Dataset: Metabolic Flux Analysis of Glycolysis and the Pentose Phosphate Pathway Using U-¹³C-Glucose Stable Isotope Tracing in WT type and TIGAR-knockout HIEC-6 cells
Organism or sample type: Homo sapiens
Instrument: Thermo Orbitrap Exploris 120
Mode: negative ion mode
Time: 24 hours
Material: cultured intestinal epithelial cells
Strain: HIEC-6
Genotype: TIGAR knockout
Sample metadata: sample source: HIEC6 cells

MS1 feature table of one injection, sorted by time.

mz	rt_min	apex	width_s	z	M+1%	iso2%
331.9535	2.48	5.8e5	3	1	17	58
159.0928	2.48	5.5e5	3	1	16	-
116.0506	2.48	5.4e5	4	-	-	-
358.0842	2.48	4.5e5	4	1	18	-
390.0969	2.48	3.7e5	3	-	-	-
445.1283	2.48	2.3e5	2	1	22	-
500.0665	2.48	2.0e5	2	-	-	-
261.0412	2.48	3.9e5	4	-	-	-
524.1140	2.48	3.3e5	4	1	28	-
241.0074	2.48	2.1e5	3	-	-	-
429.1543	2.49	5.7e5	3	1	27	-
595.1844	2.49	2.4e5	2	1	38	-
159.9392	2.49	6.5e5	16	-	-	-
225.0645	2.49	3.8e5	5	1	13	-
85.0043	2.49	2.9e5	7	-	-	-
285.0855	2.50	5.4e5	4	-	-	-
319.0231	2.50	2.8e5	4	-	-	-
288.0602	2.50	2.1e5	4	-	-	-
201.0255	2.51	4.1e5	5	-	-	-
191.9838	2.51	3.7e5	7	-	-	-
142.9249	2.52	4.0e5	3	-	-	-
163.8403	2.52	3.3e5	3	-	-	-
165.8373	2.52	3.2e5	2	-	-	-
158.9391	2.53	1.9e6	2	-	-	-
141.0169	2.53	1.2e6	2	-	-	-
170.8332	2.53	7.8e5	4	1	8	58
168.8362	2.53	5.8e5	4	-	-	-
174.8292	2.53	2.0e5	3	-	-	-
168.9893	2.54	4.0e5	11	-	-	-
132.0125	2.56	8.9e5	3	-	-	-
218.9583	2.56	2.1e5	15	-	-	-
263.0972	2.57	1.6e6	2	1	13	5
233.0867	2.57	1.4e6	2	1	11	4
289.1306	2.57	1.1e6	2	1	15	-
217.1095	2.57	1.1e6	2	1	10	-
100.9336	2.57	8.8e5	3	-	-	-
147.0676	2.57	7.9e5	2	1	9	-
153.0670	2.57	6.6e5	2	1	8	-
399.1608	2.57	3.1e5	2	1	20	-
145.0529	2.57	2.1e5	2	-	-	-
238.0947	2.58	2.6e5	2	-	-	-
255.1099	2.58	4.4e5	2	1	16	39
228.0990	2.58	2.3e5	2	1	12	-
357.0616	2.59	2.5e5	6	1	19	-
141.0169	2.60	1.4e6	4	-	-	-
170.8332	2.60	5.1e5	1	-	-	-
146.9660	2.60	4.5e5	4	-	-	-
168.8362	2.62	6.9e5	4	-	-	-
163.8403	2.62	4.2e5	2	-	-	-
144.8664	2.62	2.5e5	4	-	-	-
191.9838	2.62	4.6e5	8	-	-	-
304.9790	2.62	2.6e5	5	1	12	-
170.8332	2.62	1.0e6	2	-	-	-
190.8593	2.62	2.1e5	4	-	-	-
158.9393	2.63	1.4e6	2	1	1	-
172.8302	2.63	5.2e5	11	1	12	45
141.0169	2.63	1.5e6	3	-	-	-
211.9292	2.63	3.5e5	8	-	-	-
165.8373	2.64	5.1e5	4	-	-	-
201.0255	2.64	5.1e5	11	-	-	-
236.9713	2.64	1.3e6	14	1	7	-
163.8403	2.65	5.3e5	3	-	-	-
190.9860	2.65	2.3e5	14	-	-	-
158.9391	2.66	1.8e6	3	-	-	-
282.0844	2.66	3.7e5	3	1	11	-
238.9128	2.66	3.4e5	10	-	-	-
160.9358	2.67	1.2e6	1	-	-	-
149.0471	2.67	3.8e5	1	-	-	-
152.0023	2.68	1.9e6	4	1	4	5
100.9336	2.68	1.4e6	1	-	-	-
230.0468	2.68	1.3e6	5	-	-	-
156.0780	2.68	5.1e5	3	-	-	-
100.0404	2.68	4.7e5	1	-	-	-
325.0036	2.68	9.8e5	5	-	-	-
117.9287	2.68	5.3e5	4	-	-	-
128.0353	2.69	4.6e5	4	-	-	-
265.9802	2.69	2.9e5	5	-	-	-
373.9577	2.69	2.5e5	3	-	-	-
281.9996	2.69	2.3e5	2	-	-	-
503.0633	2.69	2.1e6	2	1	13	12
100.9336	2.69	1.8e6	2	-	-	-
233.0214	2.69	1.5e6	3	1	6	7
115.9207	2.69	1.2e6	3	-	-	-
141.0169	2.69	1.0e6	1	-	-	-
215.0231	2.69	8.5e5	2	1	7	4
283.9076	2.69	8.1e5	3	-	-	-
303.9337	2.69	8.1e5	4	-	-	-
280.9086	2.69	6.9e5	3	-	-	-
281.9107	2.69	6.8e5	3	1	8	-
417.0080	2.69	6.8e5	2	1	10	11
100.0404	2.69	6.2e5	2	1	6	-
240.9380	2.69	5.5e5	4	-	-	-
353.0144	2.69	4.6e5	4	-	-	-
285.9051	2.69	4.4e5	3	-	-	-
135.8948	2.69	3.9e5	8	-	-	-
415.0301	2.69	3.4e5	3	-	-	-
585.0662	2.69	3.1e5	3	1	43	19
258.9486	2.69	3.0e5	4	-	-	-
305.9306	2.69	2.9e5	4	-	-	-
393.9816	2.69	2.3e5	2	-	-	-
414.0334	2.70	2.2e6	3	1	9	11
136.8917	2.70	1.0e6	9	-	-	-
413.0356	2.70	7.7e5	3	-	-	-
206.0024	2.70	6.3e5	4	1	7	34
502.0656	2.70	6.2e5	2	-	-	-
176.0839	2.70	3.8e5	3	-	-	-
335.0508	2.70	3.6e5	3	1	14	11
151.0612	2.70	3.1e5	5	-	-	-
584.0687	2.70	3.0e5	3	-	-	-
495.0388	2.70	2.6e5	4	-	-	-
236.9528	2.70	2.3e5	11	-	-	-
242.9350	2.70	2.2e5	3	-	-	-
101.9338	2.70	2.1e5	2	-	-	-
263.9846	2.70	7.5e5	5	-	-	-
388.9912	2.70	5.4e5	3	-	-	-
146.9660	2.70	5.2e5	5	-	-	-
324.0058	2.70	4.4e5	5	1	11	28
390.9866	2.70	3.0e5	3	-	-	-
307.0231	2.70	2.8e5	3	-	-	-
264.9825	2.70	2.7e5	5	-	-	-
496.0363	2.70	2.5e5	5	-	-	-
265.1479	2.70	2.1e5	4	-	-	-
158.9391	2.71	1.8e6	2	-	-	-
195.9058	2.71	4.0e5	9	1	11	-
282.9930	2.71	3.7e5	5	1	9	-
306.0330	2.71	2.6e5	5	-	-	-
298.1296	2.71	2.3e5	5	1	20	-
201.0255	2.71	3.8e5	1	-	-	-
300.9591	2.71	4.2e5	6	-	-	-
191.9838	2.72	5.4e5	5	1	5	-
158.9391	2.73	1.9e6	3	-	-	-
141.0170	2.73	1.3e6	3	-	-	-
201.0255	2.73	4.2e5	4	-	-	-
141.0169	2.74	1.4e6	2	-	-	-
168.8362	2.74	6.3e5	7	-	-	-
168.9893	2.75	3.4e5	17	-	-	-
163.8403	2.75	4.4e5	5	-	-	-
174.9570	2.76	5.2e5	2	-	-	-
297.0052	2.76	2.2e5	4	-	-	-
189.0556	2.76	1.6e6	1	-	-	-
186.0455	2.77	4.9e5	1	-	-	-
146.9659	2.77	4.0e5	3	-	-	-
263.0675	2.77	2.0e5	3	-	-	-
177.0121	2.77	3.5e5	7	-	-	-
319.0285	2.77	3.1e5	3	1	27	-
316.0342	2.77	2.1e5	3	-	-	-
319.1310	2.78	7.1e5	2	-	-	-
100.9336	2.78	6.2e5	7	-	-	-
303.0811	2.78	3.4e5	2	-	-	-
273.9855	2.78	2.6e5	3	-	-	-
275.0209	2.78	2.2e5	3	-	-	-
204.0481	2.78	1.5e6	5	-	-	-
238.9837	2.78	7.7e5	5	-	-	-
146.0823	2.78	5.8e5	3	-	-	-
316.1210	2.78	2.9e5	2	-	-	-
330.1171	2.78	2.8e5	2	-	-	-
239.9814	2.78	2.2e5	4	-	-	-
226.0892	2.78	2.1e5	3	-	-	-
207.0582	2.79	2.1e6	2	-	-	-
186.0456	2.79	1.1e6	1	1	11	30
90.0188	2.79	7.5e5	4	-	-	-
176.9726	2.79	4.6e5	5	-	-	-
333.1272	2.79	4.3e5	3	1	17	-
174.0375	2.79	3.7e5	10	-	-	-
149.9931	2.79	2.7e5	9	-	-	-
117.0345	2.79	2.3e5	4	-	-	-
356.0197	2.79	2.1e5	4	-	-	-
173.9626	2.79	2.1e5	4	-	-	-
298.0296	2.79	2.0e5	2	-	-	-
202.0788	2.79	1.5e6	4	-	-	-
74.0239	2.79	7.4e5	4	-	-	-
224.0224	2.79	4.9e5	3	-	-	-
246.9781	2.79	4.8e5	5	-	-	-
87.0088	2.79	2.7e5	4	-	-	-
78.9189	2.80	2.0e6	2	-	-	-
178.8441	2.80	1.3e6	1	-	-	-
203.0866	2.80	9.7e5	4	-	-	-
118.0308	2.80	9.0e5	4	-	-	-
227.0324	2.80	8.4e5	3	-	-	-
240.9959	2.80	7.9e5	4	-	-	-
237.9858	2.80	5.8e5	4	-	-	-
201.0709	2.80	3.8e5	4	1	23	26
80.9168	2.80	2.0e6	2	-	-	-
180.8421	2.80	1.3e6	1	-	-	-
241.9938	2.80	1.0e6	5	-	-	-
207.7898	2.80	3.7e5	3	-	-	-
242.9914	2.80	3.5e5	4	-	-	-
130.0510	2.80	3.5e5	4	-	-	-
115.0208	2.80	3.3e5	4	-	-	-
211.7847	2.80	2.5e5	3	-	-	-
201.0381	2.80	2.3e5	4	-	-	-
249.9882	2.80	6.1e5	5	-	-	-
262.7283	2.80	5.7e5	2	-	-	-
209.7875	2.80	5.6e5	2	-	-	-
212.7857	2.80	3.9e5	4	-	-	-
253.7372	2.80	3.7e5	2	-	-	-
304.6804	2.80	3.5e5	2	-	-	-
256.7352	2.80	3.0e5	2	-	-	-
165.8944	2.80	2.7e5	3	-	-	-
239.9781	2.80	2.2e5	4	-	-	-
357.0175	2.80	2.2e5	4	-	-	-
258.7329	2.81	7.5e5	2	-	-	-
260.7305	2.81	7.4e5	2	-	-	-
302.6825	2.81	3.2e5	1	-	-	-
163.8965	2.81	2.7e5	2	-	-	-
306.6780	2.81	2.6e5	2	-	-	-
255.7349	2.81	2.5e5	2	-	-	-
180.8421	2.81	1.5e6	2	-	-	-
90.0278	2.81	1.4e6	2	-	-	-
149.0560	2.81	2.3e5	3	-	-	-
214.7831	2.82	6.5e5	4	-	-	-
216.7807	2.82	5.3e5	4	-	-	-
218.7781	2.82	2.2e5	3	-	-	-
146.9660	2.82	3.1e5	13	-	-	-
134.8949	2.83	1.6e6	1	-	-	-
184.9287	2.83	2.5e5	6	-	-	-
208.9731	2.83	6.5e5	11	-	-	-
207.9753	2.83	4.4e5	10	-	-	-
78.9189	2.84	6.8e5	1	-	-	-
85.0043	2.84	4.0e5	8	-	-	-
168.8362	2.85	5.8e5	2	-	-	-
174.8291	2.85	2.0e5	12	-	-	-
91.0312	2.85	6.3e5	2	-	-	-
280.0837	2.85	5.8e5	7	-	-	-
174.9570	2.85	5.0e5	5	-	-	-
194.9058	2.86	1.3e6	4	-	-	-
170.8332	2.86	8.6e5	5	-	-	-
160.9360	2.87	3.6e5	1	-	-	-
73.0295	2.87	2.4e5	2	-	-	-
141.0169	2.87	1.2e6	5	-	-	-
277.0736	2.87	2.3e5	6	-	-	-
158.9391	2.88	1.6e6	5	-	-	-
201.0255	2.88	3.6e5	5	-	-	-
73.0295	2.89	4.9e5	1	-	-	-
103.0401	2.89	4.6e5	2	-	-	-
71.0138	2.89	3.2e5	4	-	-	-
141.0169	2.90	1.3e6	1	-	-	-
71.0139	2.90	4.0e5	3	-	-	-
215.0328	2.91	1.4e6	5	1	7	34
179.0561	2.91	8.8e5	5	-	-	-
117.9287	2.91	4.5e5	1	-	-	-
113.0244	2.91	2.3e5	3	1	7	-
367.1053	2.91	6.3e5	4	1	16	-
205.9631	2.91	2.9e5	11	-	-	-
304.9782	2.92	2.2e5	9	-	-	-
158.9391	2.92	1.6e6	2	-	-	-
278.9814	2.92	4.8e5	6	1	5	-
170.8332	2.93	7.4e5	2	1	8	-
205.9631	2.94	2.2e5	2	-	-	-
85.0043	2.95	3.0e5	5	-	-	-
116.9725	2.95	2.8e5	2	-	-	-
170.8332	2.97	8.5e5	3	-	-	-
116.9725	2.97	3.1e5	2	-	-	-
172.8302	2.98	4.5e5	12	-	-	-
211.9292	2.98	3.2e5	6	-	-	-
141.0169	2.98	1.5e6	5	-	-	-
168.8362	2.98	5.9e5	8	-	-	-
190.9860	2.98	2.4e5	12	-	-	-
116.0717	2.99	1.8e6	1	-	-	-
163.8403	2.99	4.1e5	5	-	-	-
191.9838	2.99	5.9e5	11	-	-	-
201.0255	2.99	5.4e5	7	-	-	-
117.9287	2.99	4.6e5	3	-	-	-
100.9336	2.99	2.7e5	1	-	-	-
89.0244	3.00	1.8e6	8	-	-	-
160.9355	3.00	8.1e5	29	-	-	-
159.9392	3.00	4.4e5	13	-	-	-
142.9249	3.00	2.1e5	26	-	-	-
158.9391	3.01	1.8e6	1	-	-	-
267.0656	3.01	2.3e5	4	1	14	-
141.0169	3.01	1.2e6	2	-	-	-
201.0255	3.02	5.1e5	3	-	-	-
85.0043	3.02	4.4e5	21	-	-	-
144.0666	3.02	2.5e5	2	-	-	-
74.0247	3.02	2.1e5	3	-	-	-
251.0209	3.02	6.6e5	5	-	-	-
271.9616	3.02	5.4e5	4	1	8	31
432.0921	3.02	3.2e5	4	-	-	-
160.0615	3.02	2.5e5	3	-	-	-
246.9397	3.03	1.9e6	4	1	5	18
326.0450	3.03	1.8e6	3	1	10	36
198.0747	3.03	8.6e5	2	1	10	-
208.9659	3.03	7.6e5	4	-	-	-
255.1326	3.03	6.3e5	4	-	-	-
407.1470	3.03	5.4e5	3	1	15	-
325.0471	3.03	4.2e5	4	1	15	53
146.9660	3.03	3.9e5	18	-	-	-
351.0867	3.03	2.4e5	4	-	-	-
210.9630	3.03	2.3e5	5	-	-	-
266.0310	3.03	2.3e5	4	-	-	-
298.1296	3.03	2.2e5	6	-	-	-
251.9355	3.03	2.0e5	3	-	-	-
158.9391	3.03	1.6e6	2	-	-	-
293.0316	3.03	1.5e6	5	-	-	-
100.9336	3.03	7.0e5	4	-	-	-
268.9871	3.03	6.6e5	5	1	8	37
349.0914	3.03	6.5e5	4	-	-	-
117.9287	3.03	5.6e5	6	-	-	-
274.0609	3.03	3.0e5	4	-	-	-
253.1445	3.03	2.4e5	5	-	-	-
353.0638	3.03	2.3e5	2	-	-	-
289.0704	3.04	6.9e5	4	1	13	40
232.0125	3.04	6.9e5	5	-	-	-
251.0707	3.04	5.7e5	2	1	8	-
139.9846	3.04	5.2e5	2	-	-	-
233.0104	3.04	4.6e5	5	-	-	-
234.0081	3.04	2.7e5	5	-	-	-
201.0493	3.04	2.1e5	4	-	-	-
198.0748	3.04	9.4e5	3	1	9	-
292.0337	3.04	4.3e5	6	-	-	-
226.9765	3.04	3.2e5	4	-	-	-
431.0945	3.04	2.1e5	4	-	-	-
158.9391	3.04	1.7e6	1	-	-	-
209.1547	3.04	4.7e5	6	-	-	-
265.1479	3.04	2.4e5	6	-	-	-
163.8403	3.05	3.8e5	2	-	-	-
158.9391	3.08	1.7e6	3	-	-	-
168.8362	3.08	3.5e5	3	-	-	-
170.9969	3.08	2.2e5	2	-	-	-
141.0169	3.08	1.5e6	5	-	-	-
165.8373	3.10	5.4e5	8	-	-	-
163.8403	3.11	5.4e5	4	-	-	-
216.8538	3.11	3.3e5	6	-	-	-
136.8917	3.11	8.8e5	6	-	-	-
135.8948	3.11	3.4e5	6	1	7	34
119.9470	3.12	2.0e5	3	-	-	-
161.9136	3.12	3.5e5	2	-	-	-
117.9287	3.13	7.9e5	4	-	-	-
211.9292	3.13	3.9e5	6	-	-	-
189.0405	3.13	3.2e5	1	-	-	-
187.8848	3.13	2.8e5	3	-	-	-
154.9474	3.13	2.7e5	6	-	-	-
218.9583	3.13	2.9e5	32	-	-	-
158.9391	3.15	1.9e6	2	-	-	-
141.0169	3.15	1.7e6	3	-	-	-
170.8332	3.15	7.2e5	3	1	6	48
168.8362	3.15	4.4e5	3	-	-	-
116.0628	3.16	3.8e5	1	-	-	-
191.9838	3.16	6.2e5	8	-	-	-
159.9392	3.16	4.4e5	6	-	-	-
298.9977	3.17	4.5e5	2	-	-	-
155.0826	3.17	2.8e5	2	1	9	-
290.0180	3.18	2.4e5	6	-	-	-
196.0591	3.18	3.6e5	2	-	-	-
117.0661	3.18	3.2e5	2	-	-	-
118.0695	3.19	5.5e5	2	-	-	-
114.9493	3.19	3.2e5	6	-	-	-
224.9609	3.19	2.5e5	4	-	-	-
348.0647	3.20	4.6e5	3	1	37	-
246.9211	3.20	4.4e5	3	-	-	-
196.0591	3.20	4.2e5	2	1	8	22
266.9714	3.20	4.1e5	5	1	13	46
326.0270	3.20	4.0e5	2	-	-	-
249.9199	3.20	3.7e5	3	-	-	-
349.0325	3.20	3.6e5	2	-	-	-
249.0053	3.20	3.1e5	5	1	11	20
321.0158	3.20	2.9e5	3	-	-	-
246.9403	3.20	2.7e5	4	-	-	-
346.0580	3.20	1.2e6	3	1	12	-
324.0203	3.20	9.6e5	2	1	30	29
269.9459	3.20	5.9e5	4	1	7	30
246.9307	3.20	5.8e5	4	1	23	27
206.9502	3.20	4.6e5	4	-	-	-
117.9287	3.20	4.5e5	2	-	-	-
345.0602	3.20	3.0e5	3	-	-	-
247.9228	3.20	2.7e5	4	-	-	-
327.0304	3.20	2.3e5	2	-	-	-
119.0349	3.20	2.2e5	1	-	-	-
272.0453	3.20	2.2e5	4	1	18	-
285.0391	3.20	2.2e5	3	1	14	39
350.0714	3.20	2.0e5	3	-	-	-
118.0695	3.21	5.9e5	1	-	-	-
117.0661	3.21	4.5e5	2	-	-	-
119.0728	3.21	2.9e5	3	-	-	-
229.9968	3.21	2.2e5	5	-	-	-
291.0159	3.21	7.6e5	5	-	-	-
523.0827	3.21	4.1e5	2	1	16	18
329.0942	3.21	2.1e5	5	1	24	-
130.0874	3.22	8.8e5	6	-	-	-
158.9391	3.23	2.0e6	5	-	-	-
180.0666	3.24	1.7e6	1	-	-	-
236.9713	3.24	1.6e6	33	-	-	-
217.0030	3.24	1.3e6	17	-	-	-
191.9838	3.24	6.7e5	8	-	-	-
187.0918	3.24	3.5e5	1	-	-	-
141.0169	3.24	1.5e6	5	-	-	-
168.8362	3.24	4.1e5	2	-	-	-
238.9688	3.24	2.6e5	33	-	-	-
116.9725	3.24	2.0e5	2	-	-	-
201.0255	3.25	6.8e5	11	-	-	-
129.0194	3.25	2.2e5	2	-	-	-
189.0404	3.26	8.9e5	2	1	10	-
307.1122	3.26	1.9e6	6	1	18	6
335.9565	3.26	2.4e5	4	-	-	-
206.0492	3.26	2.3e5	2	-	-	-
208.0559	3.26	2.1e5	3	-	-	-
217.9914	3.27	1.8e6	1	-	-	-
588.0955	3.27	2.8e5	2	-	-	-
273.1245	3.27	2.6e5	6	-	-	-
308.9376	3.27	2.0e6	4	1	11	63
